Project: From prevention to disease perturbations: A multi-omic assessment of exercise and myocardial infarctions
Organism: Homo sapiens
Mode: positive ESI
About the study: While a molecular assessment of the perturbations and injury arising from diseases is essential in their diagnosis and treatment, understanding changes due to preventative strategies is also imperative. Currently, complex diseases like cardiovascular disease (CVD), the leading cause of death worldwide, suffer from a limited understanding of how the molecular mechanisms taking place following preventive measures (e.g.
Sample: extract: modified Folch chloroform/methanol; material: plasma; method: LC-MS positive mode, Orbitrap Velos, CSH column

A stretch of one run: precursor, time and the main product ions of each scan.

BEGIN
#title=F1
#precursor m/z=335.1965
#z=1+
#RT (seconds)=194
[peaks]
223.1446 | 14
246.1939 | 47
249.9456 | 11
251.0346 | 11
260.2477 | 474
261.2017 | 113
263.1475 | 16
274.9559 | 22
277.2263 | 37
294.0551 | 21
299.1796 | 21
303.1366 | 999
307.2784 | 20
316.3496 | 21
317.2396 | 116
320.0996 | 30
321.2285 | 16
END

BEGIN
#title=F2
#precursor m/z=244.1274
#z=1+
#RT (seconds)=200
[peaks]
168.0578 | 18
169.0612 | 33
170.0545 | 999
187.0717 | 13
188.0651 | 412
244.1277 | 323
END

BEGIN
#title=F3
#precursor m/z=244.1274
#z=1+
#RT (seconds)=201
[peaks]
168.1562 | 12
169.1140 | 29
170.0660 | 227
186.1352 | 47
187.1428 | 123
188.0921 | 999
226.1328 | 30
END

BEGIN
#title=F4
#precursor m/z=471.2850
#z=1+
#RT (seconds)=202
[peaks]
181.0535 | 85
260.2364 | 11
291.1610 | 999
303.1754 | 116
304.1731 | 54
453.3154 | 45
454.3998 | 17
END

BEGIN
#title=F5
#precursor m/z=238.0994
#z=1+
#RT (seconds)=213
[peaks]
105.1238 | 109
110.1188 | 113
123.1566 | 42
138.9817 | 119
151.1408 | 45
162.1881 | 48
164.9108 | 100
166.0446 | 484
167.1564 | 357
168.1553 | 116
177.1949 | 230
182.1583 | 309
183.9404 | 41
196.1705 | 73
197.0731 | 174
201.1335 | 47
203.1355 | 99
206.2014 | 105
210.2505 | 123
219.2619 | 999
220.2192 | 545
221.2475 | 197
END

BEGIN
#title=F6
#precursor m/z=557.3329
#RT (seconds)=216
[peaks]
371.2597 | 38
423.6837 | 30
437.1587 | 28
448.1836 | 999
455.9074 | 45
459.1750 | 84
472.0665 | 83
472.9225 | 64
474.8824 | 44
476.1826 | 36
494.0039 | 48
495.1742 | 38
496.9912 | 136
498.3362 | 45
499.1236 | 140
500.1727 | 36
513.0149 | 81
519.9642 | 47
522.3520 | 27
539.1388 | 319
540.5595 | 93
548.1138 | 28
END

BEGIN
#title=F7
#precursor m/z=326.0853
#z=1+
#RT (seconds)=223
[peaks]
182.8123 | 55
194.0977 | 61
196.0874 | 54
199.1569 | 168
220.1943 | 67
225.2400 | 71
240.9989 | 172
252.1565 | 61
253.1106 | 104
253.9524 | 86
265.1597 | 87
266.1632 | 199
267.1975 | 192
279.1415 | 55
281.2086 | 66
290.2242 | 236
291.2463 | 85
293.1448 | 170
294.1767 | 79
307.2646 | 397
308.2281 | 999
309.1594 | 326
END

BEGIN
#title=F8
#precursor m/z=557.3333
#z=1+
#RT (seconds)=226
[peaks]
357.2386 | 74
371.3488 | 91
435.1937 | 106
448.1137 | 999
468.4711 | 80
472.9348 | 147
474.9043 | 147
490.0093 | 70
491.0440 | 86
494.2495 | 153
495.0629 | 107
496.9249 | 462
497.9796 | 130
499.1120 | 661
500.2581 | 105
513.0416 | 195
515.1161 | 100
521.1222 | 177
522.2173 | 150
539.0010 | 573
539.6191 | 172
540.4431 | 316
END

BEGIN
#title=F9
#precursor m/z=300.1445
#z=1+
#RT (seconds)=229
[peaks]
115.0939 | 30
139.1742 | 20
192.1660 | 28
199.0604 | 70
201.1012 | 17
202.0114 | 28
209.1549 | 19
223.9108 | 48
233.1605 | 17
241.1401 | 77
242.0644 | 55
255.3196 | 30
257.1284 | 32
258.1642 | 52
259.1261 | 19
262.0665 | 23
264.2667 | 34
272.1920 | 30
282.2362 | 459
283.1842 | 319
283.8423 | 24
300.1478 | 999
END

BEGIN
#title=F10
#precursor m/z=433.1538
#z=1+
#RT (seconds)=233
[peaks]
147.1423 | 21
159.1353 | 28
187.1994 | 24
193.0533 | 19
205.1010 | 15
215.1158 | 157
223.0885 | 96
244.9773 | 115
271.2291 | 59
279.0835 | 305
320.9880 | 406
322.8687 | 29
335.1575 | 337
372.9440 | 25
377.0751 | 999
377.8639 | 18
396.2819 | 24
397.3300 | 21
414.2584 | 24
415.2693 | 66
416.2768 | 45
433.1531 | 292
END

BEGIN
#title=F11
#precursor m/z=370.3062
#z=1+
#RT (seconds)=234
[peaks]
161.0382 | 119
189.1985 | 95
193.0993 | 81
201.1068 | 77
203.1763 | 165
204.2201 | 85
215.1893 | 191
219.2536 | 124
229.2025 | 125
233.2913 | 194
244.2661 | 154
260.3257 | 119
284.9171 | 195
286.1180 | 115
287.3605 | 194
309.8399 | 173
312.2155 | 170
313.3085 | 79
334.3134 | 999
352.3221 | 228
353.1416 | 121
362.3569 | 147
END

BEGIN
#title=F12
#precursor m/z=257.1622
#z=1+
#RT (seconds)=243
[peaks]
102.1045 | 29
127.1544 | 39
131.1319 | 28
137.1140 | 50
144.1748 | 34
159.1095 | 460
171.1070 | 126
173.2140 | 112
183.1577 | 91
184.1545 | 114
185.1736 | 112
193.1399 | 25
195.1233 | 38
196.8907 | 190
198.0499 | 38
201.1986 | 85
211.0388 | 49
215.1034 | 132
220.9878 | 41
229.2386 | 100
239.1186 | 999
240.1688 | 151
END
